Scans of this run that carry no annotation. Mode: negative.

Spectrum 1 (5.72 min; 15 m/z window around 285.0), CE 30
# m/z | 相対強度
57.0331 | 36
96.9587 | 42
102.9872 | 144
118.9650 | 167
120.9607 | 131
130.9823 | 510
131.9835 | 61
132.9801 | 162
136.9315 | 44
146.9600 | 999
147.9635 | 33
148.9562 | 121
154.8976 | 31
158.9772 | 194
160.9752 | 69
164.9264 | 54
174.9549 | 669
175.9590 | 42
283.2320 | 33
283.2638 | 361
284.2667 | 70
285.0388 | 71

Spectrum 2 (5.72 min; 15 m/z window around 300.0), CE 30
# m/z | 相対強度
118.9649 | 163
136.9312 | 67
146.9600 | 999
164.9264 | 41
174.9550 | 677
183.0110 | 32
297.1525 | 68
297.2432 | 75
299.2012 | 103
299.2573 | 37

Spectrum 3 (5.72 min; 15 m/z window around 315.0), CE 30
# m/z | 相対強度
57.0330 | 70
61.9871 | 100
79.9559 | 36
87.0071 | 39
96.9585 | 36
99.0436 | 56
113.0596 | 32
118.9650 | 58
125.8910 | 35
146.9601 | 290
150.9531 | 44
164.9265 | 33
174.9549 | 224
178.9477 | 45
183.0109 | 611
184.0152 | 72
185.0069 | 40
191.9455 | 63
264.9006 | 40
311.1684 | 999
311.2599 | 55
312.1720 | 205
313.1664 | 80
313.2738 | 45

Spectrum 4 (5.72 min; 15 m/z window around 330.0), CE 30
# m/z | 相対強度
57.0331 | 48
59.0123 | 30
87.0072 | 57
97.0643 | 31
118.9648 | 32
146.9601 | 109
174.9552 | 67
183.0111 | 639
184.0162 | 95
325.1840 | 999
326.1863 | 231
327.1852 | 38
327.3091 | 39

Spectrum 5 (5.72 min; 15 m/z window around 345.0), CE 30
# m/z | 相対強度
57.0331 | 106
59.0125 | 66
87.0074 | 112
96.9586 | 52
97.0645 | 50
99.0439 | 45
118.9649 | 73
120.9609 | 94
134.0362 | 82
146.9597 | 201
148.9562 | 98
152.6751 | 41
160.9752 | 45
174.9547 | 50
180.9650 | 158
183.0110 | 679
184.0161 | 90
186.9138 | 69
196.9418 | 56
220.9279 | 71
235.6801 | 41
238.9390 | 80
248.9232 | 46
256.9074 | 39
266.9337 | 111
282.9277 | 50
292.9114 | 49
310.9240 | 133
312.9208 | 54
320.0006 | 43
339.1996 | 999
339.2897 | 311
340.2002 | 188
341.2017 | 59
341.3102 | 50
343.1442 | 105

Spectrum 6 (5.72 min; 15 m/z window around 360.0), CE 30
# m/z | 相対強度
52.5839 | 98
57.0331 | 282
59.0125 | 145
84.4571 | 93
87.0072 | 209
96.9588 | 152
101.0624 | 92
118.9646 | 159
119.8048 | 104
130.9824 | 136
132.9804 | 178
136.9313 | 220
146.9598 | 639
158.9772 | 189
164.9263 | 294
174.9551 | 388
178.9317 | 205
183.0114 | 125
194.9810 | 124
196.9424 | 999
220.9278 | 175
224.9384 | 249
224.9934 | 128
236.9062 | 418
254.8723 | 231
264.9005 | 568
280.8958 | 223
308.8907 | 383
310.9248 | 276
326.9023 | 533
326.9356 | 121
346.9249 | 113
353.3052 | 590
354.3087 | 229
354.8954 | 125
355.3228 | 269

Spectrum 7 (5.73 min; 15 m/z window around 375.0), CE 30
# m/z | 相対強度
57.0332 | 82
59.0124 | 39
61.0324 | 36
73.0277 | 55
78.8471 | 42
80.9634 | 47
82.6296 | 46
87.0074 | 68
97.0645 | 120
112.4166 | 42
118.9647 | 116
146.9600 | 999
148.2992 | 47
164.9265 | 48
174.9551 | 850
178.9321 | 61
196.9430 | 119
210.0715 | 228
220.9291 | 56
236.9062 | 306
238.9530 | 56
264.9006 | 352
280.8964 | 155
304.9148 | 112
308.8911 | 98
311.1696 | 106
326.9005 | 238
340.9210 | 69
371.1725 | 87

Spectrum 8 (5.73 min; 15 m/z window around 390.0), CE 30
# m/z | 相対強度
55.1801 | 183
57.0332 | 502
59.0124 | 399
74.4764 | 228
87.0071 | 617
91.7614 | 350
97.0645 | 367
140.7961 | 236
143.0699 | 253
146.9599 | 917
148.9563 | 346
174.9553 | 631
236.9058 | 393
264.9011 | 999
280.8953 | 416
308.8853 | 304
325.1857 | 486
326.9012 | 323
385.1881 | 487
387.2757 | 567

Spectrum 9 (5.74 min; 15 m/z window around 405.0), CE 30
# m/z | 相対強度
53.4469 | 138
54.8713 | 116
57.0331 | 338
59.0123 | 354
73.0279 | 197
80.9635 | 245
83.0488 | 138
87.0073 | 245
91.7555 | 241
95.0487 | 120
97.0647 | 123
99.0437 | 113
111.0957 | 135
118.9650 | 255
120.9607 | 363
136.9315 | 202
146.9601 | 999
148.9558 | 655
152.6182 | 117
152.9673 | 133
164.9263 | 218
174.9548 | 576
178.2505 | 133
180.6523 | 122
250.9203 | 208
259.0854 | 366
269.6330 | 137
276.9188 | 179
278.9151 | 226
310.9221 | 205
331.9904 | 151
339.2009 | 258
365.3417 | 189
372.9244 | 140
389.2549 | 425
390.2563 | 182

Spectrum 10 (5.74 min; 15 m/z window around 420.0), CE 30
# m/z | 相対強度
57.0332 | 102
73.0280 | 50
79.7269 | 54
87.0074 | 97
97.0644 | 73
99.9243 | 83
100.5823 | 49
118.9649 | 142
130.9827 | 198
136.9312 | 117
142.2252 | 52
146.9598 | 999
148.9555 | 86
158.9776 | 130
164.9268 | 172
166.9237 | 61
174.9551 | 945
175.9577 | 59
177.9025 | 74
177.9394 | 57
186.7335 | 58
196.9431 | 94
220.9280 | 61
236.9074 | 89
248.9243 | 71
264.8999 | 314
265.9012 | 77
276.9202 | 89
280.8956 | 114
296.9413 | 76
297.1535 | 67
304.9144 | 77
308.8926 | 158
326.9011 | 333
389.2556 | 76
419.2400 | 61

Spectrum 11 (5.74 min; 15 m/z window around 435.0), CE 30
# m/z | 相対強度
57.0332 | 53
83.0486 | 35
97.0648 | 34
118.9651 | 82
146.9600 | 999
164.9263 | 38
174.9550 | 995
196.9433 | 33
220.9276 | 33
236.9047 | 35
264.9001 | 173
280.8945 | 58
304.9140 | 215
310.8736 | 31
311.1689 | 41
326.9038 | 62
382.8586 | 63
410.8555 | 46

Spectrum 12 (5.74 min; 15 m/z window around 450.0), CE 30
# m/z | 相対強度
51.4694 | 95
54.7132 | 93
55.3704 | 82
57.0331 | 239
59.0124 | 145
73.9955 | 105
79.7467 | 103
87.0073 | 161
89.2369 | 135
97.0643 | 169
99.0438 | 151
99.9244 | 202
106.1293 | 146
115.7738 | 112
146.9600 | 999
158.9460 | 114
164.9267 | 148
174.9549 | 874
183.0110 | 160
221.1214 | 120
236.9065 | 273
236.9818 | 119
238.9009 | 121
249.2816 | 108
262.7944 | 112
264.9015 | 493
314.9020 | 116
325.1853 | 429
326.9001 | 257
389.2557 | 251
407.2685 | 240

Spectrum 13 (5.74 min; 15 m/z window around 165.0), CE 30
# m/z | 相対強度
68.9943 | 999
102.9873 | 166
104.9853 | 67
108.9360 | 40
116.9272 | 237
117.9273 | 33
118.9649 | 149
130.9823 | 170
131.9832 | 31
132.9803 | 132
136.9310 | 258
138.9281 | 91
142.9235 | 32
146.9601 | 51
163.8389 | 99

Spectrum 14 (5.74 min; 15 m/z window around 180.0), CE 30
# m/z | 相対強度
118.9649 | 570
146.9600 | 999
174.9550 | 64

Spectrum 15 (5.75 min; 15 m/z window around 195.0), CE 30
# m/z | 相対強度
57.0330 | 126
58.9932 | 241
59.0123 | 41
61.9869 | 395
81.6241 | 37
83.0485 | 42
87.0071 | 52
91.9298 | 44
94.9795 | 39
99.9244 | 77
111.0801 | 73
115.8977 | 35
115.9191 | 51
125.0956 | 64
129.0542 | 64
135.0438 | 54
135.0807 | 41
139.1116 | 999
140.1149 | 91
144.8650 | 96
146.8628 | 52
153.9129 | 174
154.9460 | 105
155.1062 | 124
160.9759 | 119
163.9494 | 50
168.9620 | 399
169.9621 | 58
177.9019 | 63
182.9777 | 87
183.1013 | 302
184.1051 | 50
186.9725 | 37
191.1069 | 71
193.0889 | 35
194.9045 | 90

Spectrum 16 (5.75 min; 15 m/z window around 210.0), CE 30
# m/z | 相対強度
57.0329 | 89
59.0123 | 73
73.0278 | 83
93.0331 | 73
97.0642 | 54
115.9193 | 74
116.9272 | 76
118.9645 | 86
120.9605 | 64
125.0964 | 77
134.9587 | 105
142.9237 | 191
143.0492 | 66
144.0078 | 654
148.9561 | 56
152.9698 | 126
153.9709 | 54
158.0104 | 57
159.0075 | 101
160.9342 | 113
162.9540 | 70
167.9293 | 62
168.9617 | 131
171.0184 | 99
172.0026 | 76
178.9098 | 191
180.9650 | 999
181.9651 | 218
182.9623 | 149
182.9783 | 130
186.9143 | 58
197.9907 | 478
204.0292 | 265
207.0115 | 279
207.1381 | 75
208.9607 | 71

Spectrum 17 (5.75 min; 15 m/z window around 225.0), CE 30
# m/z | 相対強度
57.0331 | 168
59.0123 | 118
73.0281 | 121
87.0070 | 179
97.0645 | 117
102.9875 | 208
109.0282 | 133
115.9194 | 223
118.9641 | 143
130.9825 | 480
132.9804 | 282
136.9311 | 210
137.0956 | 125
142.9236 | 187
146.9603 | 346
152.9328 | 251
152.9701 | 158
158.9774 | 237
164.9264 | 126
166.9855 | 388
170.9435 | 157
177.9007 | 135
178.9320 | 261
180.9282 | 155
180.9646 | 666
182.9638 | 120
194.9037 | 225
194.9800 | 767
196.9425 | 999
196.9776 | 211
196.9939 | 343
198.9385 | 347
218.0300 | 255
219.0271 | 466
223.0288 | 194
225.1859 | 271

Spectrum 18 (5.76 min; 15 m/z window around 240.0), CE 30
# m/z | 相対強度
57.0331 | 61
59.0123 | 90
79.9558 | 36
87.0073 | 198
97.0645 | 46
103.0002 | 36
118.9649 | 242
138.9280 | 39
142.9237 | 39
146.9599 | 999
153.9120 | 87
168.9474 | 44
174.9550 | 855
178.9317 | 32
181.1587 | 90
194.9267 | 35
196.9430 | 174
197.1542 | 31
197.8910 | 31
210.9587 | 79
212.9546 | 58
225.1488 | 74
233.1534 | 31
239.0678 | 38
239.2004 | 75

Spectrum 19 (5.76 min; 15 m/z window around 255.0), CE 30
# m/z | 相対強度
57.0331 | 64
59.0124 | 52
79.9559 | 39
83.0488 | 34
87.0072 | 91
91.7610 | 31
97.0647 | 37
104.9826 | 38
115.9193 | 90
130.0162 | 131
130.9822 | 38
131.0124 | 84
146.9600 | 81
167.9283 | 42
185.0126 | 35
210.9042 | 47
213.0073 | 48
232.9468 | 36
238.9002 | 45
250.1443 | 30
253.2180 | 44
255.0669 | 37
255.1967 | 145
255.2328 | 999

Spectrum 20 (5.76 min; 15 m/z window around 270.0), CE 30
# m/z | 相対強度
57.0331 | 39
59.0124 | 75
79.9559 | 34
87.0073 | 59
93.0331 | 33
96.9587 | 379
102.9873 | 45
104.9834 | 31
107.0487 | 47
110.9322 | 44
118.9652 | 70
121.0281 | 497
123.0438 | 51
127.1114 | 564
130.9824 | 191
131.0123 | 67
132.9800 | 37
134.0360 | 999
135.0438 | 52
136.9316 | 62
138.9273 | 52
146.9600 | 217
147.0075 | 85
158.9777 | 77
167.0338 | 37
174.9554 | 99
180.9655 | 91
205.1589 | 32
208.9604 | 33
220.9289 | 46
233.1549 | 72
243.0543 | 32
248.9245 | 48
265.1481 | 216
269.2121 | 144
269.2487 | 57

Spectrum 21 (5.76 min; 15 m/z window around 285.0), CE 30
# m/z | 相対強度
59.0124 | 40
96.9589 | 54
102.9873 | 142
109.0282 | 35
114.9875 | 30
118.9649 | 172
120.9531 | 36
120.9606 | 158
123.0434 | 36
130.9823 | 491
131.9835 | 66
132.9801 | 155
135.0396 | 37
136.9310 | 66
138.9282 | 31
146.9600 | 999
148.9560 | 164
158.9774 | 269
159.9788 | 31
160.9756 | 98
164.9262 | 38
174.9550 | 892
194.9799 | 32
220.9286 | 46
248.9235 | 41
250.9188 | 46
278.1483 | 33
281.2486 | 40
283.2636 | 517
284.2667 | 127
285.0401 | 131
285.0671 | 34
285.2068 | 36
285.2417 | 35

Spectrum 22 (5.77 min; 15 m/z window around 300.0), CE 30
# m/z | 相対強度
118.9649 | 142
136.9308 | 49
146.9599 | 999
164.9260 | 51
174.9549 | 742
183.0108 | 37
297.1523 | 80
297.2424 | 69
299.2019 | 54
299.2580 | 31

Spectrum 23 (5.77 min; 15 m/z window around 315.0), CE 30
# m/z | 相対強度
57.0330 | 60
61.9868 | 63
87.0072 | 53
96.9586 | 32
99.0436 | 57
118.9646 | 60
146.9598 | 270
150.9529 | 82
174.9549 | 188
183.0110 | 655
184.0154 | 71
191.9456 | 44
311.1683 | 999
311.2587 | 36
312.1709 | 196
313.1702 | 72
313.2721 | 36

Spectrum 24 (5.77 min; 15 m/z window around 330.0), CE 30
# m/z | 相対強度
57.0331 | 49
87.0073 | 63
113.0590 | 35
146.9599 | 135
174.9551 | 78
183.0110 | 688
184.0184 | 84
238.8990 | 39
311.2775 | 35
325.1839 | 999
326.1873 | 267
327.1835 | 40
327.3077 | 50
329.2883 | 37

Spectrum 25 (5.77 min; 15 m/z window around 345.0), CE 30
# m/z | 相対強度
57.0331 | 77
59.0125 | 40
79.9559 | 65
87.0073 | 124
96.9586 | 83
101.7156 | 41
113.0596 | 53
118.9652 | 86
120.9605 | 74
134.0359 | 59
136.9310 | 90
146.9603 | 183
148.9557 | 60
160.9756 | 55
174.9553 | 65
180.9653 | 178
183.0109 | 811
184.0157 | 58
185.0073 | 49
214.9098 | 52
222.9250 | 52
238.9380 | 60
239.0723 | 48
242.4983 | 41
254.8741 | 49
266.9344 | 141
282.9284 | 81
310.9242 | 130
312.9239 | 45
324.9388 | 51
339.1998 | 999
339.2872 | 233
340.2026 | 272
340.2949 | 88
341.1980 | 67
341.3074 | 80

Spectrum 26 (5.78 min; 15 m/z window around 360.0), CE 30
# m/z | 相対強度
50.3294 | 145
57.0332 | 321
59.0123 | 326
59.2640 | 141
87.0074 | 363
91.7618 | 306
93.0002 | 152
96.9586 | 280
97.0643 | 236
99.0436 | 153
130.9821 | 250
132.1607 | 162
136.9308 | 320
142.1237 | 162
146.9596 | 999
164.9262 | 367
174.9550 | 692
178.9315 | 353
196.9431 | 827
212.8234 | 145
220.9281 | 360
221.6620 | 159
224.9397 | 386
236.9047 | 799
237.9032 | 193
238.9390 | 295
254.8734 | 211
264.9018 | 720
266.9345 | 320
280.8951 | 404
288.9366 | 209
308.8914 | 499
310.9246 | 274
326.9009 | 825
353.3041 | 832
355.3217 | 549

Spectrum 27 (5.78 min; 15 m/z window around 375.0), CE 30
# m/z | 相対強度
51.1961 | 38
53.0436 | 36
57.0332 | 64
59.0122 | 49
62.6019 | 37
66.2705 | 40
85.0671 | 37
87.0073 | 62
88.2337 | 39
95.0487 | 43
96.8378 | 46
114.2568 | 39
118.9648 | 138
146.9599 | 999
159.7221 | 39
174.9550 | 845
179.9669 | 46
196.9431 | 178
210.0713 | 191
210.9584 | 69
216.1329 | 44
236.9056 | 287
254.9157 | 67
255.8782 | 49
264.1487 | 41
264.9010 | 266
280.8947 | 66
304.9152 | 170
308.8905 | 80
311.1692 | 118
326.9020 | 214
369.3050 | 52
373.1833 | 70

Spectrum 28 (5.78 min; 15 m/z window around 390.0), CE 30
# m/z | 相対強度
52.0473 | 182
57.0331 | 473
59.0123 | 259
60.7825 | 253
73.0280 | 261
73.2104 | 233
87.0073 | 659
95.4257 | 253
96.9582 | 412
97.0642 | 283
102.9887 | 229
115.9190 | 247
123.2552 | 229
128.0323 | 217
132.4584 | 222
146.9603 | 999
174.9553 | 811
185.0962 | 221
236.9054 | 447
255.8770 | 397
264.9011 | 822
321.1747 | 237
325.1843 | 853
340.9172 | 289
371.2440 | 279
385.3080 | 258
387.2751 | 540
388.2759 | 663

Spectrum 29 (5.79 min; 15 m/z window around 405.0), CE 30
# m/z | 相対強度
57.0332 | 190
59.0124 | 232
80.9637 | 110
83.0491 | 90
87.0073 | 230
97.0642 | 134
97.6445 | 92
99.0435 | 99
101.3076 | 87
106.9561 | 106
118.9651 | 235
120.9605 | 244
130.9820 | 118
136.9312 | 159
138.9275 | 177
146.9599 | 999
148.9557 | 423
158.9771 | 163
164.9264 | 161
174.9551 | 494
199.0593 | 99
215.4211 | 100
222.9242 | 121
225.1614 | 106
228.5300 | 105
229.0753 | 204
230.1555 | 101
248.9231 | 149
250.9185 | 207
259.0872 | 313
276.9185 | 192
278.9135 | 244
310.9235 | 147
339.2022 | 169
388.2794 | 136
389.2542 | 315

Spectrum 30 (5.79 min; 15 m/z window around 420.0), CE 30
# m/z | 相対強度
57.0332 | 132
59.0122 | 81
73.0283 | 55
76.1395 | 54
87.0072 | 133
97.0647 | 66
99.9244 | 105
104.7927 | 53
113.0595 | 87
118.9649 | 126
120.9602 | 94
130.9825 | 230
132.9806 | 111
136.9311 | 97
146.9600 | 999
148.9559 | 131
158.9769 | 94
160.9755 | 96
164.9261 | 251
174.9549 | 959
196.9439 | 125
208.7652 | 64
236.9050 | 73
248.9249 | 67
264.9007 | 461
276.9182 | 135
277.1452 | 77
280.8967 | 155
288.9364 | 198
294.8856 | 66
304.9122 | 357
308.8921 | 116
324.9370 | 74
326.9012 | 256
383.8402 | 58
389.2582 | 93

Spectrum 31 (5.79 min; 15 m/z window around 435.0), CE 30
# m/z | 相対強度
57.0332 | 48
59.0124 | 44
83.0488 | 42
87.0072 | 44
91.7555 | 44
97.0644 | 37
118.9650 | 80
146.9600 | 923
174.9550 | 999
175.9579 | 34
220.9289 | 56
236.9058 | 52
264.9003 | 144
266.9339 | 48
280.8945 | 52
304.9140 | 140
311.1670 | 47
326.9034 | 38
354.8623 | 31
382.8584 | 58
410.8558 | 40

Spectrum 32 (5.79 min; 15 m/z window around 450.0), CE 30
# m/z | 相対強度
51.6786 | 78
51.7558 | 69
57.0331 | 319
60.1973 | 82
77.9492 | 83
87.0076 | 95
87.3343 | 83
88.2452 | 85
90.4129 | 88
90.6940 | 81
95.0491 | 124
97.0645 | 250
99.9244 | 138
112.9846 | 133
118.9650 | 116
129.7283 | 103
136.9306 | 129
146.9600 | 763
174.9552 | 999
236.9066 | 221
237.9434 | 105
260.5213 | 113
264.9002 | 481
280.8951 | 160
304.9117 | 109
325.1848 | 254
326.1874 | 131
326.9019 | 210
389.2565 | 372
407.2659 | 184
410.8490 | 133

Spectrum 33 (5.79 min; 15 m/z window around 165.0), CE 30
# m/z | 相対強度
68.9943 | 999
102.9873 | 169
104.9853 | 71
108.9360 | 42
116.9272 | 196
118.9649 | 115
130.9823 | 166
131.9831 | 32
132.9803 | 129
136.9311 | 239
138.9281 | 95
142.9237 | 32
146.9600 | 49
163.8390 | 105

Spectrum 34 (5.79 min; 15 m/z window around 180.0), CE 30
# m/z | 相対強度
118.9649 | 620
146.9600 | 999
174.9549 | 67

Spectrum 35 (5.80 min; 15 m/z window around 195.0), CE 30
# m/z | 相対強度
57.0330 | 130
58.9932 | 176
59.0122 | 53
61.9869 | 409
83.7388 | 35
87.0075 | 55
90.9318 | 42
93.9449 | 42
99.9241 | 105
113.0596 | 34
115.9191 | 68
118.9647 | 40
120.0437 | 53
121.2359 | 35
125.0954 | 77
135.0440 | 56
139.1115 | 999
140.1146 | 115
144.8650 | 46
146.8618 | 59
153.0909 | 34
153.9129 | 200
154.9459 | 103
155.1064 | 106
160.9752 | 89
168.9619 | 412
170.9355 | 51
177.9022 | 43
182.9774 | 91
183.1016 | 422
186.9724 | 35
187.8735 | 42
190.0178 | 41
191.1067 | 43
194.9048 | 82
195.1375 | 39

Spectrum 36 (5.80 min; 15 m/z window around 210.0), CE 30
# m/z | 相対強度
57.0331 | 64
59.0124 | 79
79.9557 | 64
93.0331 | 70
97.0644 | 55
115.9192 | 70
116.9272 | 73
120.9605 | 56
134.9592 | 90
142.9239 | 202
143.0492 | 73
144.0078 | 695
145.0109 | 65
146.9597 | 89
148.9566 | 59
152.9696 | 158
153.9123 | 84
159.0076 | 78
160.9348 | 57
162.9541 | 91
167.9279 | 75
168.9618 | 82
171.0185 | 100
171.1018 | 66
172.0024 | 89
178.9097 | 257
180.9649 | 999
181.9649 | 173
182.9627 | 150
182.9775 | 93
197.9908 | 516
204.0292 | 207
207.0109 | 261
207.1386 | 134
208.0135 | 60
208.9596 | 62

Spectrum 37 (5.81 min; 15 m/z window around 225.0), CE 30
# m/z | 相対強度
57.0332 | 221
59.0125 | 175
73.0282 | 141
87.0072 | 196
97.0644 | 207
102.9873 | 222
109.0279 | 130
115.9193 | 287
118.9645 | 189
130.9823 | 532
132.9804 | 356
136.9313 | 191
142.9236 | 256
146.9601 | 397
152.9317 | 171
152.9682 | 164
158.9777 | 311
164.9264 | 214
166.9079 | 177
166.9850 | 392
167.1424 | 145
170.9440 | 224
178.9323 | 299
180.9278 | 129
180.9651 | 807
194.9037 | 206
194.9806 | 999
196.9425 | 993
196.9772 | 220
196.9932 | 420
198.9388 | 342
218.0308 | 184
219.0275 | 410
223.0274 | 391
224.9377 | 130
225.1872 | 248

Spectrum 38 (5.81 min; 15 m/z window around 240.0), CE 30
# m/z | 相対強度
57.0330 | 68
59.0123 | 71
68.9940 | 31
79.9555 | 34
87.0073 | 142
97.0644 | 44
103.0001 | 31
116.9276 | 31
118.9648 | 245
136.9309 | 50
146.9599 | 999
150.9538 | 42
153.9124 | 68
164.9259 | 36
174.9550 | 599
178.9315 | 47
181.1580 | 85
194.9264 | 49
196.9420 | 126
197.1552 | 31
210.9584 | 63
223.0278 | 92
225.1485 | 63
239.0675 | 38
239.2022 | 35

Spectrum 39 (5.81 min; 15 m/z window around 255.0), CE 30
# m/z | 相対強度
57.0331 | 47
59.0124 | 57
87.0072 | 66
97.0646 | 30
102.9869 | 32
115.9192 | 87
116.9265 | 45
130.0160 | 107
131.0119 | 80
146.9603 | 40
185.0117 | 64
210.9039 | 71
212.8993 | 39
213.0076 | 48
238.8987 | 39
251.2011 | 46
253.2174 | 61
255.1964 | 98
255.2325 | 999

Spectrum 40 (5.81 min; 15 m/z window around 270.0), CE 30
# m/z | 相対強度
57.0332 | 53
59.0124 | 111
73.0281 | 41
87.0072 | 51
96.9586 | 309
102.9874 | 61
104.9827 | 44
107.0487 | 60
113.0602 | 35
118.9651 | 59
121.0281 | 442
127.1115 | 612
130.0165 | 33
130.9823 | 151
131.0126 | 41
132.9793 | 70
134.0360 | 999
135.0439 | 56
136.9309 | 50
138.9271 | 61
146.9598 | 191
147.0081 | 114
158.9779 | 87
164.9262 | 44
167.0342 | 39
174.9552 | 123
180.9650 | 69
205.1592 | 43
208.9598 | 42
210.9052 | 45
233.1542 | 79
248.9221 | 35
265.1191 | 39
265.1470 | 242
266.1499 | 39
269.2111 | 142

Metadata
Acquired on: Thermo Q Exactive Orbitrap
Run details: material: small molecule standard mixes; run type: standard; method: negative ion mode, C18 reversed phase; chromatography: Reversed phase; Thermo Hypersil GOLD aQ C18 (100 x 2.1mm,1.9um); sample source: standards (STD); pulldowngroup: standards
Dataset: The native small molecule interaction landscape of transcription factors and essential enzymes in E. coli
